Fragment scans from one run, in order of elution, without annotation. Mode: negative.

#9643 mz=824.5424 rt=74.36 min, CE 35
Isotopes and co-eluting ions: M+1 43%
* {765.4880, 16}
* {766.5436, 100}

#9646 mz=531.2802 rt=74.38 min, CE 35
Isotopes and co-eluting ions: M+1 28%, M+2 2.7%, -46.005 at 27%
* {249.1788, 38}
* {250.2570, 47}
* {253.0439, 9}
* {254.0584, 7}
* {485.4841, 27}
* {486.1478, 100}
* {496.1461, 15}

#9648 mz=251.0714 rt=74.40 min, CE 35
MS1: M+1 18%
* {149.0559, 8}
* {193.0005, 9}
* {206.2444, 29}
* {207.1297, 48}
* {208.0364, 100}
* {209.2204, 19}
* {222.0542, 64}
* {223.1483, 82}
* {234.9136, 8}

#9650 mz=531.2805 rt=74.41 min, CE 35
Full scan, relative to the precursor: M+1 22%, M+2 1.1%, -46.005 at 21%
* {249.1835, 42}
* {250.2862, 57}
* {254.1989, 9}
* {485.5856, 32}
* {486.2451, 100}
* {496.3411, 5}
* {497.3683, 9}
* {514.3174, 6}

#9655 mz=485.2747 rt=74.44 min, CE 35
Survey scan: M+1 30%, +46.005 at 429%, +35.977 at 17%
* {249.2448, 100}
* {253.1779, 12}
* {280.1652, 9}
* {421.4432, 9}
* {422.4045, 5}
* {428.0522, 7}
* {429.1879, 11}
* {469.2126, 22}
* {470.2989, 17}

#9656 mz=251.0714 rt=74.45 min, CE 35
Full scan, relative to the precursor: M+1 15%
* {148.9707, 10}
* {179.1800, 10}
* {193.0921, 14}
* {207.1304, 41}
* {208.2399, 100}
* {209.1843, 26}
* {222.1634, 21}
* {223.1463, 97}
* {224.1114, 52}
* {249.1492, 12}

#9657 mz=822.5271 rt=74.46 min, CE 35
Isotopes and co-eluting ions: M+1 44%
* {762.4081, 100}
* {787.2205, 16}
* {788.1974, 5}

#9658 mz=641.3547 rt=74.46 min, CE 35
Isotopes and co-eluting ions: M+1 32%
* {330.1393, 4}
* {421.2071, 6}
* {623.3480, 100}

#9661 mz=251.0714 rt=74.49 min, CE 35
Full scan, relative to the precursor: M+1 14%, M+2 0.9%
* {183.0115, 2}
* {193.0527, 2}
* {195.1807, 3}
* {207.1581, 5}
* {208.0604, 14}
* {209.1124, 3}
* {222.0758, 4}
* {223.1550, 10}
* {224.1923, 5}
* {251.0726, 100}

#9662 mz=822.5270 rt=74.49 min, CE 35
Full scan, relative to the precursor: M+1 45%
* {762.3838, 100}
* {787.2338, 18}
* {788.3050, 15}

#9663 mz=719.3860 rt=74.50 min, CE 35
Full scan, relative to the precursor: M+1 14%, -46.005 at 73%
* {377.1133, 6}
* {483.3478, 100}
* {572.4498, 6}
* {623.2701, 10}
* {657.2058, 6}
* {672.9742, 12}
* {675.2088, 20}
* {679.4739, 10}
* {682.9889, 8}
* {700.2462, 6}

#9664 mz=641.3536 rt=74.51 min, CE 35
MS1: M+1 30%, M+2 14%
* {597.4692, 4}
* {623.4462, 100}

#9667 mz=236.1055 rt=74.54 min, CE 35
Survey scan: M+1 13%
* {192.0714, 100}
* {217.0663, 5}
* {218.1537, 95}

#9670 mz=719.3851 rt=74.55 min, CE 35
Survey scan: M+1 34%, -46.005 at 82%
* {255.1828, 17}
* {275.1788, 10}
* {346.1070, 5}
* {483.3674, 100}
* {623.1969, 22}
* {641.3503, 12}
* {657.7197, 6}
* {673.5047, 19}
* {675.2665, 15}
* {698.9910, 12}

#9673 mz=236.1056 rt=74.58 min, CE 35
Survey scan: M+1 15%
* {192.1395, 100}
* {218.1372, 74}

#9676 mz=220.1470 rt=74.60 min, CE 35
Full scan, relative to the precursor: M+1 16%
* {205.0524, 100}

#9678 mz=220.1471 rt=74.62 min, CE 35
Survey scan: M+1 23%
* {205.1728, 100}

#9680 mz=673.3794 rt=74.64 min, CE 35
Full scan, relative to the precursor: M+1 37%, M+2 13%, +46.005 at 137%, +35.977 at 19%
* {392.1694, 38}
* {401.2296, 49}
* {474.9612, 40}
* {562.9594, 50}
* {605.2264, 43}
* {623.6371, 30}
* {627.2548, 50}
* {645.3651, 34}
* {650.2081, 30}
* {655.3217, 100}

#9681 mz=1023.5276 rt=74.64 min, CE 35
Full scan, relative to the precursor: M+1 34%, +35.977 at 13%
* {303.0821, 7}
* {321.2682, 34}
* {737.0816, 4}
* {745.3374, 7}
* {874.3593, 7}
* {905.1978, 5}
* {918.8427, 9}
* {936.3829, 10}
* {979.6001, 11}
* {1005.5063, 100}

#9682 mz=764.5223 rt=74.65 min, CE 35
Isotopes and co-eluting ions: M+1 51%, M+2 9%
* {277.1834, 56}
* {279.2477, 100}
* {502.5389, 10}
* {504.2326, 7}
* {553.1725, 4}
* {580.5023, 4}
* {676.3482, 5}
* {717.9732, 8}

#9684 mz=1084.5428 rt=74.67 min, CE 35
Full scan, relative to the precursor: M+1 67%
* {306.1945, 22}
* {728.2632, 19}
* {751.5626, 15}
* {791.1189, 15}
* {955.0605, 31}
* {1035.8767, 45}
* {1048.1593, 39}
* {1053.0586, 17}
* {1054.2972, 31}
* {1066.0104, 100}

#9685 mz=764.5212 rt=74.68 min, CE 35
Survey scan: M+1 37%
* {277.1669, 66}
* {279.3160, 100}
* {298.3188, 4}
* {434.2664, 4}
* {502.2804, 15}
* {504.1970, 8}
* {720.1063, 6}
* {746.3721, 7}

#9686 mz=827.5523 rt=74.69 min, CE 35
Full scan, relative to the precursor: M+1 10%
* {714.1429, 5}
* {763.0641, 9}
* {765.5023, 11}
* {766.5038, 23}
* {767.4824, 100}
* {781.3047, 5}
* {783.3220, 7}

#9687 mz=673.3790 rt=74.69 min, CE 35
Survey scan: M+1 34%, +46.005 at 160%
* {279.1089, 61}
* {391.2865, 76}
* {522.6877, 39}
* {605.0197, 58}
* {613.3700, 74}
* {627.0369, 42}
* {629.2501, 100}
* {630.2993, 88}
* {652.1423, 49}
* {655.0912, 84}

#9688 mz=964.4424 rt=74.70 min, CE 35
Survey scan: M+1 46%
* {410.2284, 17}
* {528.4139, 12}
* {796.5759, 15}
* {822.3445, 18}
* {835.2602, 13}
* {847.5412, 20}
* {879.3183, 30}
* {904.1041, 29}
* {922.4421, 83}
* {948.3816, 100}

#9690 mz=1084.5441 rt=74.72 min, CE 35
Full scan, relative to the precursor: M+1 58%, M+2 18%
* {308.2190, 83}
* {353.2383, 13}
* {439.1497, 12}
* {755.0122, 26}
* {777.4688, 14}
* {1007.8867, 33}
* {1025.7451, 20}
* {1048.3395, 59}
* {1054.0938, 49}
* {1065.9965, 100}

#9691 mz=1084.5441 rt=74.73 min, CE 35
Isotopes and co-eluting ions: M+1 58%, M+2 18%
* {308.1075, 94}
* {373.2150, 54}
* {387.1955, 50}
* {891.4882, 51}
* {915.8839, 67}
* {1019.0593, 47}
* {1037.1719, 48}
* {1049.0601, 60}
* {1055.1707, 100}
* {1067.0388, 75}

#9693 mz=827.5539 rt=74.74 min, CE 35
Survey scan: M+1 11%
* {743.1900, 6}
* {763.0162, 13}
* {765.3874, 11}
* {766.6077, 21}
* {767.4997, 100}
* {791.3661, 6}
* {809.2875, 8}

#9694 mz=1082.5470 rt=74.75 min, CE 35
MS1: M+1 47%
* {306.1586, 100}
* {588.3428, 68}
* {676.0793, 27}
* {732.0916, 23}
* {824.1713, 29}
* {887.6859, 38}
* {904.4932, 24}
* {1024.4485, 46}
* {1048.4202, 61}
* {1064.0249, 48}

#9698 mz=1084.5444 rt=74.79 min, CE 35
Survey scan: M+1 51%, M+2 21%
* {308.0252, 100}
* {513.4384, 19}
* {554.3323, 21}
* {876.3528, 18}
* {1029.4728, 17}
* {1039.5315, 28}
* {1041.7207, 29}
* {1049.3180, 26}
* {1055.0886, 42}
* {1067.1599, 22}

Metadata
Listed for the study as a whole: Petroselinum crispum, blank sample
Instrument: LTQ-FT (Thermo Fisher Scientific)
Sample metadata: treatment: greenhouse grown, 34S labeled; organism: Petroselinum crispum; tissue: shoot; cultivar: Paramount
Data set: LC-MS analysis of parsley
